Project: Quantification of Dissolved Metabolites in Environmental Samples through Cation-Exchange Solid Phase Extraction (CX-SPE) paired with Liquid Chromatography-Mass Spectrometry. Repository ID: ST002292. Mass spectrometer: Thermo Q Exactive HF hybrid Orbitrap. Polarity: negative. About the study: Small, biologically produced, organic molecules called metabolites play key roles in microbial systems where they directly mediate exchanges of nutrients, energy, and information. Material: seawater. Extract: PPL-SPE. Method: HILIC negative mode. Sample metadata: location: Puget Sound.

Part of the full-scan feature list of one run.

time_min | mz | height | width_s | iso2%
2.25 | 101.023 | 3.1e5 | 5 | -
2.25 | 339.109 | 3.1e5 | 9 | -
2.25 | 353.125 | 3.1e5 | 10 | -
2.25 | 259.119 | 3.1e5 | 8 | -
2.25 | 283.083 | 3.0e5 | 9 | -
2.25 | 195.066 | 2.9e5 | 17 | -
2.25 | 113.023 | 2.9e5 | 6 | -
2.25 | 251.093 | 2.9e5 | 8 | -
2.25 | 209.082 | 2.8e5 | 6 | -
2.25 | 141.055 | 2.8e5 | 5 | -
2.25 | 226.109 | 2.8e5 | 5 | -
2.25 | 150.055 | 2.8e5 | 5 | -
2.25 | 341.125 | 2.7e5 | 7 | -
2.25 | 325.094 | 2.7e5 | 9 | -
2.27 | 173.045 | 5.4e6 | 6 | -
2.27 | 186.113 | 4.9e5 | 5 | -
2.27 | 61.017 | 2.8e5 | 8 | -
2.28 | 87.044 | 4.5e5 | 149 | -
2.33 | 61.987 | 2.1e6 | 16 | -
2.35 | 169.098 | 5.8e5 | 67 | -
2.35 | 122.035 | 3.0e5 | 9 | -
2.49 | 61.987 | 2.4e6 | 11 | -
2.60 | 114.935 | 2.7e5 | 16 | -
2.70 | 124.990 | 3.1e5 | 13 | -
2.84 | 337.907 | 6.1e5 | 10 | -
2.84 | 339.905 | 3.1e5 | 8 | -
2.84 | 134.864 | 2.6e5 | 11 | -
2.85 | 114.935 | 2.8e6 | 8 | 47
2.85 | 132.867 | 4.1e5 | 10 | -
2.85 | 123.901 | 3.5e5 | 8 | -
2.85 | 169.833 | 2.8e5 | 9 | -
2.99 | 134.035 | 3.1e5 | 26 | -
3.04 | 61.996 | 3.0e5 | 11 | -
3.09 | 96.976 | 6.7e5 | 121 | -
3.12 | 129.060 | 6.8e6 | 14 | -
3.13 | 109.040 | 1.1e6 | 34 | -
3.26 | 114.935 | 4.5e5 | 8 | -
3.28 | 61.987 | 2.5e6 | 53 | -
3.32 | 205.160 | 4.7e5 | 477 | -
3.34 | 131.035 | 4.0e5 | 23 | -
3.34 | 114.935 | 4.0e5 | 10 | -
3.36 | 96.976 | 6.7e5 | 14 | -
3.56 | 114.935 | 3.7e5 | 8 | -
3.56 | 169.069 | 3.6e5 | 18 | -
3.58 | 61.996 | 2.7e5 | 11 | -
3.64 | 114.935 | 3.6e5 | 9 | -
3.77 | 110.975 | 5.2e6 | 9 | 4
3.83 | 131.035 | 3.8e5 | 14 | -
3.85 | 115.039 | 7.0e5 | 48 | -
3.86 | 143.071 | 7.5e5 | 42 | -
3.89 | 96.976 | 7.0e5 | 34 | -
3.89 | 114.935 | 3.1e5 | 8 | -
3.97 | 91.029 | 9.5e5 | 29 | -
3.97 | 136.051 | 4.6e5 | 18 | -
3.97 | 148.051 | 3.9e5 | 34 | -
3.99 | 109.040 | 1.2e6 | 45 | -
3.99 | 68.013 | 5.1e5 | 18 | -
3.99 | 107.043 | 4.3e5 | 10 | -
3.99 | 122.035 | 3.1e5 | 5 | -
4.03 | 65.013 | 9.0e5 | 15 | -
4.05 | 96.976 | 7.0e5 | 9 | -
4.07 | 61.987 | 2.6e6 | 54 | -
4.07 | 114.019 | 2.2e6 | 14 | -
4.07 | 147.067 | 2.8e5 | 23 | -
4.08 | 115.026 | 4.0e6 | 14 | -
4.18 | 114.935 | 3.8e5 | 22 | -
4.32 | 114.935 | 3.5e5 | 4 | -
4.36 | 65.013 | 9.7e5 | 5 | -
4.36 | 163.062 | 3.2e5 | 5 | -
4.36 | 122.035 | 2.8e5 | 5 | -
4.44 | 96.976 | 7.5e5 | 18 | -
4.46 | 172.957 | 8.9e5 | 138 | -
4.46 | 154.947 | 4.1e5 | 138 | -
4.47 | 114.935 | 3.6e5 | 12 | -
4.55 | 65.013 | 1.1e6 | 7 | -
4.57 | 109.040 | 1.2e6 | 20 | -
4.57 | 66.009 | 3.1e5 | 6 | -
4.57 | 122.035 | 2.9e5 | 7 | -
4.66 | 261.097 | 2.6e5 | 34 | -
4.69 | 126.904 | 3.8e6 | 10 | -
4.69 | 96.976 | 7.8e5 | 29 | -
4.76 | 61.996 | 4.3e5 | 13 | -
4.82 | 114.935 | 3.7e5 | 23 | -
4.84 | 62.984 | 3.6e5 | 9 | -
4.84 | 61.017 | 2.7e5 | 4 | -
4.85 | 61.987 | 8.9e7 | 9 | 1
4.85 | 109.040 | 8.8e5 | 4 | -
4.85 | 273.077 | 4.1e5 | 9 | -
4.87 | 146.965 | 2.0e6 | 11 | -
4.87 | 80.964 | 6.2e5 | 14 | -
4.87 | 209.949 | 3.2e5 | 8 | -
4.88 | 248.974 | 2.2e7 | 721 | -
4.88 | 283.265 | 1.5e6 | 520 | -
4.88 | 235.954 | 3.0e5 | 19 | -
4.96 | 106.040 | 1.1e7 | 31 | -
4.96 | 65.013 | 1.6e6 | 5 | -
4.96 | 109.040 | 1.6e6 | 30 | -
4.96 | 91.029 | 1.3e6 | 64 | -
4.96 | 82.040 | 9.9e5 | 36 | -
4.96 | 92.024 | 7.2e5 | 12 | -
4.96 | 145.051 | 6.4e5 | 22 | -
4.96 | 68.013 | 5.8e5 | 17 | -
4.96 | 133.051 | 4.8e5 | 18 | -
4.96 | 110.035 | 4.0e5 | 30 | -
4.96 | 66.009 | 3.6e5 | 5 | -
4.96 | 90.009 | 2.7e5 | 5 | -
5.01 | 179.087 | 4.9e6 | 18 | 1
5.01 | 178.081 | 3.1e5 | 18 | -
5.01 | 135.097 | 3.0e5 | 16 | -
5.02 | 180.094 | 6.8e5 | 18 | -
5.05 | 61.017 | 2.9e5 | 6 | -
5.07 | 96.976 | 8.0e5 | 10 | -
5.07 | 199.170 | 3.8e5 | 425 | -
5.10 | 173.045 | 2.7e6 | 27 | -
5.13 | 95.024 | 3.3e5 | 22 | -
5.21 | 114.935 | 3.4e5 | 19 | -
5.27 | 114.935 | 3.5e5 | 10 | -
5.38 | 61.987 | 2.6e6 | 25 | -
5.40 | 89.023 | 4.6e5 | 13 | -
5.46 | 82.040 | 7.5e5 | 5 | -
5.46 | 163.062 | 4.5e5 | 21 | -
5.46 | 186.078 | 3.1e5 | 10 | -
5.46 | 122.035 | 3.1e5 | 9 | -
5.46 | 66.009 | 3.0e5 | 4 | -
5.51 | 89.023 | 4.9e5 | 6 | -
5.62 | 89.023 | 4.9e5 | 15 | -
5.76 | 121.051 | 5.1e5 | 21 | -
5.76 | 105.045 | 4.7e5 | 12 | -
5.76 | 107.043 | 4.7e5 | 18 | -
5.76 | 130.040 | 4.6e5 | 12 | 8
5.76 | 114.935 | 3.6e5 | 5 | -
5.76 | 118.040 | 3.6e5 | 14 | -
5.76 | 90.009 | 2.8e5 | 6 | -
5.78 | 147.067 | 3.2e5 | 9 | -
5.78 | 159.067 | 3.1e5 | 9 | -
5.95 | 255.233 | 2.2e6 | 537 | -
5.95 | 114.935 | 3.4e5 | 18 | -
5.95 | 61.001 | 2.7e5 | 7 | -
6.13 | 61.987 | 2.4e6 | 26 | -
6.16 | 237.125 | 4.6e5 | 470 | -
6.19 | 61.987 | 2.3e6 | 9 | -
6.27 | 256.237 | 4.0e5 | 512 | -
6.42 | 61.987 | 2.4e6 | 6 | -
6.44 | 87.044 | 3.1e5 | 238 | -
6.49 | 61.987 | 2.5e6 | 4 | -
6.61 | 61.987 | 2.5e6 | 8 | -
6.65 | 61.996 | 2.7e5 | 30 | -
6.68 | 65.013 | 8.8e5 | 11 | -
6.68 | 92.024 | 6.1e5 | 12 | -
6.68 | 107.043 | 4.3e5 | 22 | -
6.68 | 131.035 | 4.2e5 | 6 | -
6.68 | 122.035 | 2.9e5 | 15 | -
6.79 | 61.987 | 2.3e6 | 5 | -
6.93 | 139.006 | 5.0e5 | 183 | -
6.96 | 78.966 | 2.8e5 | 331 | -
7.04 | 128.034 | 3.2e5 | 29 | -
7.05 | 168.050 | 9.0e5 | 543 | -
7.05 | 377.143 | 3.1e5 | 401 | -
7.08 | 61.996 | 2.7e5 | 18 | -
7.20 | 61.987 | 2.4e6 | 18 | -
7.24 | 114.935 | 2.7e5 | 128 | -
7.32 | 96.976 | 8.4e5 | 139 | -
7.35 | 106.040 | 1.3e7 | 4 | 2
7.35 | 107.035 | 6.6e6 | 4 | -
7.35 | 61.987 | 3.6e6 | 7 | -
7.35 | 132.056 | 3.5e6 | 4 | -
7.35 | 109.040 | 3.2e6 | 4 | -
7.35 | 121.051 | 2.9e6 | 4 | -
7.35 | 82.040 | 2.3e6 | 4 | -
7.35 | 145.051 | 2.1e6 | 4 | -
7.35 | 91.029 | 1.8e6 | 4 | -
7.35 | 120.056 | 1.5e6 | 4 | -
7.35 | 133.051 | 1.3e6 | 4 | -
7.35 | 118.040 | 1.3e6 | 4 | -
7.35 | 134.035 | 1.2e6 | 4 | -
7.35 | 148.051 | 1.2e6 | 4 | -
7.35 | 171.067 | 1.2e6 | 4 | -
7.35 | 131.036 | 1.2e6 | 4 | -
7.35 | 163.062 | 1.2e6 | 4 | -
7.35 | 130.040 | 1.1e6 | 4 | -
7.35 | 157.051 | 1.0e6 | 4 | -
7.35 | 136.051 | 1.0e6 | 4 | -
7.35 | 159.067 | 9.9e5 | 4 | -
7.35 | 66.009 | 9.6e5 | 4 | -
7.35 | 122.035 | 8.9e5 | 4 | -
7.35 | 105.045 | 8.7e5 | 4 | -
7.35 | 147.067 | 8.6e5 | 4 | -
7.35 | 175.062 | 8.4e5 | 4 | -
7.35 | 81.045 | 8.3e5 | 4 | -
7.35 | 173.083 | 8.0e5 | 4 | -
7.35 | 92.024 | 7.6e5 | 4 | -
7.35 | 150.067 | 7.5e5 | 4 | -
7.35 | 135.067 | 7.2e5 | 4 | -
7.35 | 200.094 | 6.8e5 | 4 | -
7.35 | 186.078 | 6.7e5 | 4 | -
7.35 | 123.055 | 6.7e5 | 4 | -
7.35 | 90.009 | 6.2e5 | 4 | -
7.35 | 124.051 | 5.6e5 | 4 | -
7.35 | 162.067 | 5.5e5 | 4 | -
7.35 | 202.073 | 5.4e5 | 4 | -
7.35 | 179.057 | 5.4e5 | 5 | -
7.35 | 189.078 | 5.4e5 | 4 | -
7.35 | 68.013 | 5.4e5 | 4 | -
7.35 | 172.062 | 5.3e5 | 4 | -
7.35 | 95.024 | 5.2e5 | 4 | -
7.35 | 146.072 | 5.0e5 | 4 | -
7.35 | 108.019 | 4.9e5 | 4 | -
7.35 | 160.062 | 4.9e5 | 6 | -
7.35 | 198.078 | 4.8e5 | 4 | -
7.35 | 144.056 | 4.8e5 | 4 | -
7.35 | 108.056 | 4.7e5 | 4 | -
7.35 | 177.078 | 4.5e5 | 4 | -
7.35 | 138.066 | 4.4e5 | 4 | -
7.35 | 134.072 | 4.2e5 | 4 | -
7.35 | 225.090 | 4.2e5 | 4 | -
7.35 | 149.046 | 3.8e5 | 4 | -
7.35 | 184.062 | 3.6e5 | 4 | -
7.35 | 133.040 | 3.6e5 | 4 | -
7.35 | 119.024 | 3.4e5 | 4 | -
7.35 | 97.040 | 3.4e5 | 4 | -
7.35 | 187.062 | 3.4e5 | 4 | -
7.35 | 161.046 | 3.4e5 | 4 | -
7.35 | 201.078 | 3.2e5 | 4 | -
7.35 | 216.089 | 3.2e5 | 4 | -
7.35 | 185.083 | 3.1e5 | 4 | -
7.35 | 160.051 | 3.1e5 | 4 | -
7.35 | 190.073 | 3.1e5 | 4 | -
7.35 | 191.094 | 2.8e5 | 4 | -
7.35 | 104.024 | 2.7e5 | 7 | -
7.35 | 173.046 | 2.6e5 | 4 | -
7.41 | 61.987 | 2.4e6 | 4 | -
7.51 | 132.056 | 1.7e6 | 7 | -
7.51 | 121.051 | 9.6e5 | 7 | -
7.51 | 133.051 | 7.0e5 | 7 | -
7.51 | 171.067 | 6.6e5 | 7 | -
7.51 | 118.040 | 6.5e5 | 4 | -
7.51 | 130.040 | 6.3e5 | 7 | -
7.51 | 131.035 | 6.1e5 | 7 | -
7.51 | 159.067 | 5.0e5 | 7 | -
7.51 | 147.067 | 4.5e5 | 7 | -
7.51 | 175.062 | 4.2e5 | 4 | -
7.51 | 173.083 | 3.5e5 | 7 | -
7.51 | 90.009 | 3.3e5 | 4 | -
7.51 | 135.067 | 2.9e5 | 7 | -
7.51 | 146.072 | 2.7e5 | 7 | -
7.60 | 80.964 | 6.2e5 | 183 | -
7.61 | 61.996 | 2.9e5 | 19 | -
7.80 | 172.957 | 2.1e6 | 70 | -
7.80 | 154.947 | 1.1e6 | 69 | -
7.80 | 208.935 | 4.3e5 | 96 | -
7.82 | 170.996 | 4.7e5 | 182 | -
7.83 | 61.987 | 3.3e6 | 25 | -
7.85 | 66.009 | 4.5e5 | 4 | -
7.85 | 122.035 | 3.3e5 | 5 | -
7.86 | 166.054 | 2.0e7 | 547 | -
7.86 | 121.051 | 9.7e5 | 6 | -
7.86 | 206.047 | 4.9e5 | 408 | -
7.86 | 118.040 | 4.6e5 | 6 | -
7.86 | 133.051 | 4.0e5 | 8 | -
7.86 | 159.067 | 3.3e5 | 7 | -
7.86 | 179.057 | 3.0e5 | 5 | -
7.86 | 135.067 | 2.8e5 | 5 | -
7.86 | 175.062 | 2.7e5 | 6 | -
7.94 | 232.925 | 3.3e5 | 68 | -
8.05 | 332.860 | 5.9e5 | 7 | 12
8.05 | 330.862 | 4.8e5 | 7 | -
8.11 | 301.684 | 4.2e5 | 16 | -
8.13 | 218.896 | 1.1e6 | 12 | -
8.13 | 358.874 | 6.7e5 | 12 | -
8.13 | 216.898 | 5.4e5 | 12 | -
8.13 | 61.017 | 3.7e5 | 6 | -
8.15 | 182.825 | 8.2e5 | 15 | -
8.15 | 356.876 | 7.1e5 | 12 | -
8.15 | 220.894 | 6.2e5 | 12 | -
8.15 | 303.682 | 4.9e5 | 16 | -
8.15 | 160.842 | 4.4e5 | 11 | -
8.15 | 184.823 | 4.3e5 | 15 | -
8.15 | 305.680 | 2.8e5 | 16 | -
8.16 | 66.009 | 3.1e5 | 10 | -
8.18 | 222.765 | 3.5e5 | 14 | -
8.19 | 80.916 | 7.5e7 | 12 | -
8.19 | 78.918 | 6.4e7 | 12 | -
8.19 | 61.996 | 3.7e5 | 46 | -
8.19 | 292.005 | 3.6e5 | 12 | -
8.21 | 140.918 | 4.0e6 | 14 | 107
8.21 | 180.827 | 4.2e5 | 15 | -
8.21 | 290.007 | 4.0e5 | 13 | -
8.21 | 303.887 | 4.0e5 | 16 | -
8.22 | 61.987 | 1.4e6 | 4 | -
8.22 | 61.001 | 5.5e5 | 33 | -
8.22 | 130.040 | 5.2e5 | 6 | -
8.22 | 301.889 | 4.8e5 | 17 | -
8.22 | 133.051 | 4.0e5 | 7 | -
8.29 | 252.884 | 1.1e6 | 22 | -
8.29 | 61.017 | 2.8e5 | 9 | -
8.30 | 61.987 | 1.6e6 | 5 | -
8.30 | 254.882 | 1.2e6 | 22 | -
8.30 | 330.862 | 5.4e5 | 8 | 104
8.41 | 61.987 | 2.3e6 | 22 | -
8.49 | 170.996 | 4.7e5 | 45 | -
8.68 | 65.013 | 5.7e5 | 14 | -
8.87 | 172.957 | 2.9e6 | 40 | -
8.87 | 100.985 | 3.3e5 | 171 | -
8.88 | 154.947 | 1.4e6 | 40 | -
8.93 | 173.957 | 2.9e5 | 40 | -
9.08 | 106.040 | 8.5e6 | 7 | 2
9.08 | 107.035 | 4.2e6 | 4 | -
9.08 | 132.056 | 2.7e6 | 4 | -
9.08 | 61.987 | 2.6e6 | 28 | -
9.08 | 80.916 | 2.4e6 | 4 | -
9.08 | 78.918 | 2.1e6 | 4 | -
9.08 | 121.051 | 1.9e6 | 4 | 23
9.08 | 109.040 | 1.9e6 | 6 | -
9.08 | 145.051 | 1.3e6 | 5 | -
9.08 | 91.029 | 1.1e6 | 7 | -
9.08 | 197.808 | 1.1e6 | 3 | -
9.08 | 82.040 | 1.0e6 | 6 | -
9.08 | 171.066 | 9.9e5 | 16 | -
9.08 | 131.036 | 9.9e5 | 4 | -
9.08 | 148.051 | 9.4e5 | 4 | -
9.08 | 195.811 | 9.3e5 | 3 | -
9.08 | 120.056 | 9.3e5 | 6 | 10
9.08 | 133.051 | 9.1e5 | 4 | -
9.08 | 163.062 | 8.7e5 | 4 | -
9.08 | 130.040 | 8.4e5 | 4 | -
9.08 | 66.009 | 8.2e5 | 4 | -
9.08 | 118.040 | 8.1e5 | 4 | -
9.08 | 136.051 | 7.8e5 | 6 | -
9.08 | 157.051 | 7.8e5 | 4 | -
9.08 | 159.067 | 7.7e5 | 4 | -
9.08 | 122.035 | 7.2e5 | 4 | -
9.08 | 134.035 | 7.1e5 | 6 | -
9.08 | 147.067 | 6.8e5 | 4 | -
9.08 | 105.045 | 6.3e5 | 7 | -
9.08 | 175.062 | 5.9e5 | 4 | -
9.08 | 199.805 | 5.3e5 | 3 | -
9.08 | 90.009 | 5.0e5 | 4 | -
9.08 | 150.067 | 4.9e5 | 6 | -
9.08 | 186.078 | 4.7e5 | 6 | -
9.08 | 189.078 | 4.4e5 | 5 | -
9.08 | 81.045 | 4.1e5 | 7 | -
9.08 | 108.019 | 4.0e5 | 4 | -
9.08 | 173.083 | 3.9e5 | 4 | -
9.08 | 162.067 | 3.9e5 | 6 | -
9.08 | 124.051 | 3.9e5 | 6 | -
9.08 | 202.073 | 3.8e5 | 4 | -
9.08 | 179.057 | 3.8e5 | 4 | -
9.08 | 95.024 | 3.8e5 | 6 | -
9.08 | 135.067 | 3.7e5 | 4 | -
9.08 | 144.056 | 3.5e5 | 5 | -
9.08 | 149.046 | 3.5e5 | 5 | -
9.08 | 172.062 | 3.4e5 | 4 | -
9.08 | 177.078 | 3.4e5 | 6 | -
9.08 | 200.094 | 3.3e5 | 4 | -
9.08 | 160.062 | 3.1e5 | 4 | -
9.08 | 119.024 | 3.1e5 | 4 | -
9.08 | 198.078 | 3.1e5 | 6 | -
9.08 | 138.067 | 3.0e5 | 6 | -
9.08 | 146.072 | 3.0e5 | 6 | -
9.08 | 162.839 | 2.9e5 | 3 | -
9.08 | 216.089 | 2.9e5 | 4 | -
9.08 | 108.056 | 2.9e5 | 4 | -
9.08 | 161.046 | 2.8e5 | 4 | -
9.08 | 184.062 | 2.7e5 | 6 | -
9.08 | 225.090 | 2.7e5 | 4 | -
9.16 | 187.097 | 5.7e5 | 10 | -
9.21 | 98.966 | 3.9e5 | 9 | -
9.23 | 169.833 | 4.0e5 | 22 | -
9.23 | 167.836 | 3.5e5 | 22 | -
9.24 | 61.987 | 1.3e6 | 6 | -
9.24 | 132.867 | 4.3e5 | 25 | -
9.24 | 209.934 | 4.1e5 | 20 | -
9.27 | 107.043 | 2.8e5 | 9 | -
9.30 | 208.935 | 4.5e6 | 20 | 41
9.30 | 248.055 | 1.1e6 | 18 | -
9.30 | 134.894 | 3.7e5 | 20 | -
9.30 | 257.939 | 2.9e5 | 25 | -
9.32 | 312.909 | 3.3e5 | 11 | 46
9.32 | 72.942 | 3.0e5 | 12 | -
9.34 | 246.058 | 3.1e6 | 18 | -
9.34 | 92.927 | 1.7e6 | 14 | -
9.34 | 196.065 | 1.1e6 | 18 | 5
9.34 | 98.966 | 4.9e5 | 10 | -
9.34 | 330.920 | 3.4e5 | 8 | 43
9.34 | 128.998 | 3.0e5 | 11 | -
9.34 | 223.029 | 2.8e5 | 12 | -
9.34 | 225.026 | 2.7e5 | 12 | -
9.35 | 94.924 | 1.2e6 | 14 | -
9.35 | 96.969 | 1.1e6 | 16 | -
9.35 | 70.945 | 3.6e5 | 12 | -
9.37 | 217.108 | 3.9e5 | 17 | -
9.38 | 215.092 | 4.0e5 | 14 | -
9.38 | 134.864 | 3.2e5 | 24 | -
9.38 | 107.043 | 2.6e5 | 4 | -
9.43 | 286.913 | 9.3e5 | 31 | -
9.43 | 288.910 | 3.8e5 | 31 | -
9.46 | 100.985 | 3.2e5 | 14 | -
9.48 | 80.916 | 4.8e5 | 5 | -
9.48 | 78.918 | 3.4e5 | 6 | -
9.48 | 197.808 | 3.2e5 | 6 | -
